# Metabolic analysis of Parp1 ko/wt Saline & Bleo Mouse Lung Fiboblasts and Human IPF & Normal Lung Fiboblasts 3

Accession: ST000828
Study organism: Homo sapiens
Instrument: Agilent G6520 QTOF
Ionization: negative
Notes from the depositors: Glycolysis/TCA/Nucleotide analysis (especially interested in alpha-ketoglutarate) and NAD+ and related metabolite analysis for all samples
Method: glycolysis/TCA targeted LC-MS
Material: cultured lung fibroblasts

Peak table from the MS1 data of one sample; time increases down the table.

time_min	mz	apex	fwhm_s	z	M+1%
2.06	720.648	1.0e3	7	-	-
2.06	509.076	1.0e3	7	-	-
2.08	622.539	2.5e3	22	-	-
2.08	618.580	2.3e3	22	1	52
2.08	631.490	2.1e3	30	1	37
2.08	647.460	1.7e3	19	-	-
2.08	434.074	1.3e3	28	-	-
2.08	649.499	1.3e3	15	-	-
2.08	664.614	1.3e3	18	-	-
2.08	642.578	1.2e3	8	-	-
2.08	1031.014	1.2e3	48	-	-
2.08	576.491	1.2e3	12	-	-
2.08	635.457	1.1e3	11	-	-
2.08	309.221	1.0e3	14	-	-
2.08	405.229	1.0e3	5	-	-
2.08	342.074	9.8e2	30	-	-
2.08	327.230	9.8e2	17	-	-
2.08	418.322	9.7e2	20	-	-
2.08	804.158	7.9e2	21	-	-
2.08	798.582	7.6e2	14	-	-
2.10	416.308	3.0e3	25	-	-
2.10	429.372	2.1e3	23	-	-
2.10	603.472	2.1e3	29	-	-
2.10	282.999	2.1e3	36	-	-
2.10	714.537	1.4e3	9	-	-
2.10	435.063	1.3e3	16	-	-
2.10	555.062	1.3e3	27	-	-
2.10	649.492	1.2e3	13	-	-
2.10	807.603	1.1e3	19	-	-
2.10	710.630	1.1e3	9	-	-
2.10	535.489	1.1e3	20	-	-
2.10	569.117	8.7e2	6	-	-
2.11	728.555	2.4e3	17	-	-
2.11	732.571	2.1e3	16	-	-
2.11	174.016	2.0e3	22	-	-
2.11	390.292	2.0e3	16	-	-
2.11	659.524	1.9e3	24	-	-
2.11	481.218	1.6e3	19	-	-
2.11	671.471	1.4e3	15	-	-
2.11	590.538	1.3e3	13	-	-
2.11	715.555	1.0e3	12	-	-
2.13	417.319	2.7e3	24	-	-
2.13	463.303	2.1e3	24	-	-
2.13	284.267	1.8e3	24	-	-
2.13	507.080	1.5e3	15	-	-
2.13	480.220	1.4e3	8	-	-
2.13	304.234	1.2e3	22	-	-
2.13	305.021	1.2e3	16	-	-
2.13	658.541	1.1e3	6	-	-
2.13	552.505	9.7e2	20	-	-
2.15	207.074	1.6e3	25	-	-
2.15	800.153	1.1e3	8	-	-
2.16	267.055	2.2e3	35	-	-
2.16	416.980	1.0e3	26	-	-
2.16	731.140	1.0e3	20	-	-
2.18	1176.235	1.5e3	37	-	-
2.18	205.158	1.4e3	16	-	-
2.18	281.015	1.4e3	33	-	-
2.18	521.082	1.3e3	36	-	-
2.18	336.326	1.3e3	19	-	-
2.18	221.154	1.0e3	19	-	-
2.18	506.051	9.3e2	25	-	-
2.19	301.037	3.0e3	30	-	-
2.19	581.101	2.2e3	35	-	-
2.19	495.095	2.2e3	26	-	-
2.19	285.043	2.0e3	26	-	-
2.19	462.293	1.6e3	20	-	-
2.19	163.061	1.3e3	32	-	-
2.19	620.593	8.8e2	12	-	-
2.19	735.528	7.7e2	7	-	-
2.21	341.072	2.6e3	36	-	-
2.21	358.014	2.1e3	36	-	-
2.21	726.554	1.7e3	10	-	-
2.21	414.289	1.1e3	18	-	-
2.21	447.189	9.7e2	17	-	-
2.21	365.244	9.3e2	6	-	-
2.21	562.519	9.2e2	13	-	-
2.23	433.070	2.8e3	29	-	-
2.23	361.053	1.8e3	25	-	-
2.23	564.535	1.6e3	21	-	-
2.23	505.053	1.5e3	23	-	-
2.23	267.106	1.5e3	15	-	-
2.23	387.273	1.5e3	19	-	-
2.23	305.246	1.4e3	30	-	-
2.23	509.078	1.1e3	14	-	-
2.23	179.055	1.1e3	30	-	-
2.23	658.546	1.0e3	8	-	-
2.23	657.119	9.9e2	13	-	-
2.23	311.079	9.5e2	25	-	-
2.23	557.061	9.0e2	26	-	-
2.24	253.216	2.5e3	24	-	-
2.24	507.073	1.7e3	27	-	-
2.24	118.964	1.6e3	32	-	-
2.24	809.662	1.4e3	11	1	63
2.24	656.121	1.3e3	36	-	-
2.24	401.038	1.2e3	9	-	-
2.24	710.638	1.2e3	11	-	-
2.24	185.112	1.2e3	28	-	-
2.24	694.624	1.1e3	18	-	-
2.24	373.292	9.7e2	21	-	-
2.24	632.596	9.7e2	19	-	-
2.24	617.078	9.1e2	17	-	-
2.24	358.295	8.5e2	17	-	-
2.26	147.029	2.0e3	29	-	-
2.26	205.159	1.5e3	26	-	-
2.26	806.603	1.4e3	6	-	-
2.26	432.031	1.3e3	35	-	-
2.26	649.624	1.3e3	21	-	-
2.26	405.226	1.2e3	15	-	-
2.26	222.051	1.1e3	16	-	-
2.26	726.564	1.1e3	7	-	-
2.26	416.091	9.4e2	15	-	-
2.26	385.092	7.6e2	16	-	-
2.26	805.156	7.6e2	11	-	-
2.26	583.512	7.2e2	9	-	-
2.28	169.037	2.0e3	32	-	-
2.28	541.362	8.9e2	22	-	-
2.28	475.059	7.8e2	8	-	-
2.29	360.061	2.0e3	28	-	-
2.29	446.084	1.3e3	36	-	-
2.29	581.357	1.2e3	13	-	-
2.29	496.096	1.1e3	25	-	-
2.29	579.345	1.1e3	13	-	-
2.29	603.344	9.1e2	7	-	-
2.29	649.488	8.2e2	7	-	-
2.29	416.983	8.0e2	7	-	-
2.31	435.067	1.5e3	14	-	-
2.31	152.008	1.4e3	16	-	-
2.31	390.295	1.3e3	4	-	-
2.31	724.646	1.1e3	9	-	-
2.31	311.082	9.6e2	8	-	-
2.31	728.563	9.4e2	5	-	-
2.31	171.101	8.9e2	14	-	-
2.33	719.529	1.3e3	4	-	-
2.33	132.978	1.1e3	32	-	-
2.33	626.349	8.0e2	8	-	-
2.38	193.069	2.4e3	24	-	-
2.38	630.499	2.2e3	27	-	-
2.38	176.989	1.0e3	18	-	-
2.39	576.487	2.4e3	9	-	-
2.39	657.543	2.0e3	10	-	-
2.39	602.498	1.7e3	9	-	-
2.39	670.581	1.5e3	18	-	-
2.39	116.971	1.2e3	18	-	-
2.39	115.075	1.2e3	38	-	-
2.39	531.308	9.5e2	9	-	-
2.39	632.495	7.3e2	9	-	-
2.39	605.476	7.3e2	7	-	-
2.41	391.259	2.4e3	12	1	29
2.41	797.557	1.9e3	19	-	-
2.41	393.264	1.1e3	28	-	-
2.41	1022.217	9.2e2	9	-	-
2.41	710.615	8.1e2	4	-	-
2.41	709.941	7.9e2	17	-	-
2.41	620.489	7.1e2	8	-	-
2.43	598.500	1.9e3	5	-	-
2.43	668.573	1.7e3	29	1	64
2.43	134.894	1.7e3	7	-	-
2.43	678.555	1.6e3	7	-	-
2.43	821.574	1.5e3	5	-	-
2.43	365.245	1.4e3	17	-	-
2.43	707.095	1.2e3	9	-	-
2.43	357.928	1.2e3	21	-	-
2.43	781.113	1.1e3	9	1	66
2.43	779.123	1.1e3	8	-	-
2.43	577.337	8.3e2	9	-	-
2.43	559.058	7.4e2	8	-	-
2.44	705.099	1.4e3	16	-	-
2.44	631.081	1.4e3	10	-	-
2.44	449.172	1.3e3	9	-	-
2.44	152.931	1.2e3	17	-	-
2.44	351.052	1.1e3	27	-	-
2.44	632.079	9.3e2	7	-	-
2.44	853.141	9.1e2	7	-	-
2.44	855.137	8.8e2	6	-	-
2.44	183.004	7.9e2	6	-	-
2.44	427.063	7.6e2	10	-	-
2.46	349.053	2.1e3	37	-	-
2.46	128.035	1.3e3	22	-	-
2.46	427.069	9.7e2	8	-	-
2.48	426.070	2.1e3	9	-	-
2.48	116.967	1.7e3	6	-	-
2.48	261.059	1.3e3	16	-	-
2.49	248.971	3.0e3	10	-	-
2.49	755.983	2.8e3	17	-	-
2.49	691.975	2.5e3	26	-	-
2.49	715.973	2.3e3	15	-	-
2.49	150.932	2.0e3	14	-	-
2.49	693.971	1.7e3	22	-	-
2.49	884.006	1.4e3	14	-	-
2.49	593.976	1.0e3	17	-	-
2.49	840.003	8.9e2	12	-	-
2.51	1007.999	1.5e3	38	-	-
2.51	757.978	1.2e3	21	-	-
2.51	978.975	9.3e2	39	-	-
2.53	1005.969	2.9e3	23	1	28
2.53	528.291	1.6e3	9	-	-
2.53	295.074	1.5e3	6	-	-
2.53	603.959	1.1e3	10	-	-
2.53	1036.063	7.2e2	27	-	-
2.54	242.059	2.0e3	19	-	-
2.54	365.140	1.9e3	11	-	-
2.54	1046.006	1.4e3	29	-	-
2.54	603.344	1.3e3	6	-	-
2.54	129.019	1.1e3	11	-	-
2.54	105.033	8.5e2	8	-	-
2.56	864.573	2.8e3	10	1	68
2.56	174.016	2.5e3	7	-	-
2.56	1176.234	1.9e3	16	1	45
2.56	415.303	1.6e3	5	-	-
2.56	235.177	1.2e3	5	-	-
2.56	93.032	1.2e3	5	-	-
2.56	646.611	1.2e3	22	-	-
2.56	867.594	1.2e3	7	-	-
2.56	626.347	1.1e3	5	-	-
2.56	508.341	1.1e3	9	-	-
2.56	359.060	1.1e3	22	-	-
2.56	335.129	1.0e3	10	-	-
2.56	227.071	1.0e3	8	-	-
2.56	635.452	1.0e3	8	-	-
2.56	850.602	9.9e2	6	-	-
2.56	305.247	9.6e2	24	-	-
2.56	443.243	9.1e2	4	-	-
2.56	624.555	7.8e2	12	-	-
2.56	644.600	7.5e2	11	-	-
2.58	810.519	2.5e3	6	-	-
2.58	838.552	1.8e3	9	1	45
2.58	610.541	1.6e3	10	1	45
2.58	176.071	1.1e3	8	-	-
2.58	687.531	9.5e2	11	-	-
2.58	568.362	8.4e2	7	-	-
2.58	113.021	7.1e2	7	-	-
2.59	812.525	2.6e3	9	1	56
2.59	759.550	2.3e3	9	-	-
2.59	782.564	1.9e3	7	-	-
2.59	870.650	1.7e3	8	-	-
2.59	540.351	1.1e3	8	-	-
2.61	758.530	2.8e3	9	-	-
2.61	821.592	2.6e3	15	-	-
2.61	847.634	2.2e3	19	-	-
2.61	135.045	1.9e3	11	-	-
2.61	849.634	8.9e2	22	-	-
2.63	356.101	2.1e3	10	-	-
2.63	296.081	1.4e3	12	-	-
2.64	217.004	1.7e3	4	-	-
2.64	823.599	8.4e2	9	-	-
2.66	332.059	1.1e3	15	-	-
2.66	436.282	7.5e2	15	-	-
2.68	694.480	2.6e3	13	1	50
2.68	710.481	1.5e3	11	-	-
2.68	226.025	1.1e3	17	-	-
2.68	756.548	1.0e3	18	-	-
2.68	731.539	1.0e3	9	-	-
2.68	279.233	9.4e2	14	-	-
2.68	598.535	7.2e2	15	-	-
2.68	768.896	7.0e2	8	-	-
2.69	844.619	2.6e3	8	-	-
2.69	708.496	2.4e3	14	-	-
2.69	739.750	1.3e3	8	1	69
2.69	329.247	1.0e3	15	-	-
2.69	168.038	8.1e2	15	-	-
2.71	703.541	2.9e3	28	-	-
2.71	808.557	2.0e3	9	1	45
2.71	696.493	1.7e3	15	1	33
2.71	812.543	1.1e3	10	-	-
2.71	687.507	9.8e2	11	-	-
2.73	806.575	2.3e3	9	-	-
2.73	1017.220	2.1e3	15	-	-
2.73	872.179	1.9e3	20	1	37
2.73	783.537	1.4e3	12	1	75
2.73	681.576	1.0e3	10	-	-
2.73	670.482	7.4e2	10	-	-
2.73	686.597	7.1e2	9	-	-
2.74	395.149	1.8e3	13	-	-
2.74	783.546	1.1e3	9	-	-
2.74	873.182	1.1e3	13	-	-
2.74	317.072	7.6e2	14	-	-
2.76	325.085	1.8e3	14	-	-
2.76	172.957	1.7e3	43	-	-
2.76	578.334	9.2e2	15	-	-
2.76	799.168	8.9e2	11	-	-
2.76	243.057	7.8e2	13	-	-
2.78	183.066	1.0e3	17	-	-
2.78	660.465	7.0e2	9	-	-
2.79	869.656	1.8e3	6	-	-
2.79	756.567	1.1e3	42	-	-
2.79	154.946	1.0e3	19	-	-
2.79	654.556	9.7e2	11	-	-
2.81	845.643	2.0e3	8	-	-
2.81	679.514	9.4e2	12	-	-
2.81	799.159	8.8e2	19	-	-
2.83	261.058	1.6e3	19	-	-
2.83	810.564	1.1e3	5	-	-
2.83	1062.014	8.1e2	32	-	-
2.84	304.060	1.3e3	9	-	-
2.84	757.559	7.3e2	7	-	-
2.86	724.144	1.0e3	9	-	-
2.88	806.588	1.6e3	8	-	-
2.88	732.513	1.2e3	13	-	-
2.89	112.023	1.5e3	14	-	-
2.89	231.047	8.4e2	14	-	-
2.91	425.158	1.5e3	13	-	-
2.91	113.022	9.7e2	6	-	-
2.93	755.564	1.7e3	24	1	68
2.93	499.090	7.1e2	11	-	-
2.94	481.218	7.1e2	7	-	-
2.96	707.497	1.3e3	9	-	-
2.96	731.534	1.1e3	14	-	-
2.96	528.276	1.0e3	9	-	-
2.96	786.527	8.2e2	12	-	-
2.96	479.219	7.5e2	11	-	-
2.98	847.544	2.1e3	6	-	-
2.98	355.097	8.6e2	13	-	-
2.98	152.934	7.9e2	12	-	-
2.98	874.692	7.4e2	9	-	-
2.99	711.498	2.3e3	16	-	-
2.99	327.112	1.6e3	19	-	-
2.99	757.542	7.9e2	9	-	-
2.99	256.058	7.8e2	29	-	-
2.99	580.355	7.6e2	8	-	-
3.01	816.547	2.9e3	13	-	-
3.01	713.511	2.7e3	19	-	-
3.01	808.536	1.1e3	12	-	-
3.01	813.471	9.3e2	14	-	-
3.01	154.944	8.6e2	11	-	-
3.01	695.478	7.1e2	8	-	-
3.03	671.465	3.0e3	16	-	-
3.03	730.552	2.7e3	32	-	-
3.03	163.060	1.4e3	24	-	-
3.03	805.549	1.0e3	5	-	-
3.03	320.121	7.9e2	14	-	-
3.03	199.073	6.9e2	11	-	-
3.04	697.480	2.2e3	14	-	-
3.06	807.521	1.5e3	28	-	-
3.06	648.467	1.3e3	14	-	-
3.06	806.564	1.1e3	5	-	-
3.06	826.563	9.2e2	24	-	-
3.06	809.538	8.5e2	22	-	-
3.06	267.089	8.1e2	10	-	-
3.08	780.027	1.2e3	72	-	-
3.08	299.032	9.8e2	13	-	-
3.08	152.932	7.0e2	12	-	-
3.09	645.448	1.7e3	14	1	44
3.09	677.503	9.5e2	18	-	-
3.11	303.074	1.4e3	20	-	-
3.11	284.267	1.3e3	41	-	-
3.11	247.041	1.2e3	39	-	-
3.11	489.282	9.4e2	14	-	-
3.11	249.031	7.8e2	19	-	-
3.11	969.007	7.3e2	18	-	-
3.11	874.707	6.9e2	7	-	-
3.13	647.465	3.0e3	16	1	51
3.13	616.459	2.3e3	17	1	48
3.13	101.024	7.3e2	25	-	-
3.14	280.042	2.3e3	27	-	-
3.14	528.306	2.3e3	11	1	33
3.14	633.452	2.1e3	18	-	-
3.14	455.172	7.1e2	7	-	-
3.16	223.075	2.6e3	10	-	-
3.16	847.630	1.0e3	7	-	-
3.18	560.433	2.5e3	14	-	-
3.18	704.612	7.1e2	13	-	-
3.19	589.462	2.5e3	8	-	-
3.19	632.486	1.1e3	22	-	-
3.19	634.453	8.4e2	13	-	-
3.19	243.202	7.2e2	7	-	-
3.19	572.460	7.0e2	9	-	-
3.21	473.282	1.6e3	11	1	36
3.21	200.056	1.4e3	28	-	-
3.21	607.460	7.0e2	13	-	-
3.23	479.304	3.0e3	15	-	-
3.23	825.561	1.9e3	34	1	60
3.23	208.069	1.1e3	15	-	-
3.23	321.212	1.1e3	8	-	-
3.23	840.549	9.5e2	14	-	-
3.23	806.591	9.4e2	10	-	-
3.24	151.059	1.9e3	26	-	-
3.24	305.018	7.7e2	10	-	-
3.24	460.281	6.9e2	6	-	-
3.26	134.892	1.3e3	7	-	-
3.26	110.024	1.2e3	25	-	-
3.26	561.435	1.1e3	16	-	-
3.26	634.466	7.9e2	16	-	-
3.26	152.037	7.5e2	27	-	-
3.28	476.277	2.1e3	16	-	-
3.28	709.373	1.7e3	12	1	39
3.28	438.291	1.5e3	17	-	-
3.28	797.783	7.5e2	13	-	-
3.29	463.292	2.5e3	17	-	-
3.29	754.560	1.3e3	18	-	-
3.29	908.051	1.1e3	80	-	-
3.29	603.956	8.5e2	30	-	-
3.29	474.361	7.8e2	12	-	-
3.29	199.171	7.5e2	11	-	-
3.31	477.298	1.7e3	14	-	-
3.31	381.232	8.0e2	12	-	-
3.33	307.194	1.6e3	14	-	-
3.33	709.939	7.1e2	21	-	-
3.34	321.209	1.2e3	7	-	-
3.34	867.174	7.1e2	7	-	-
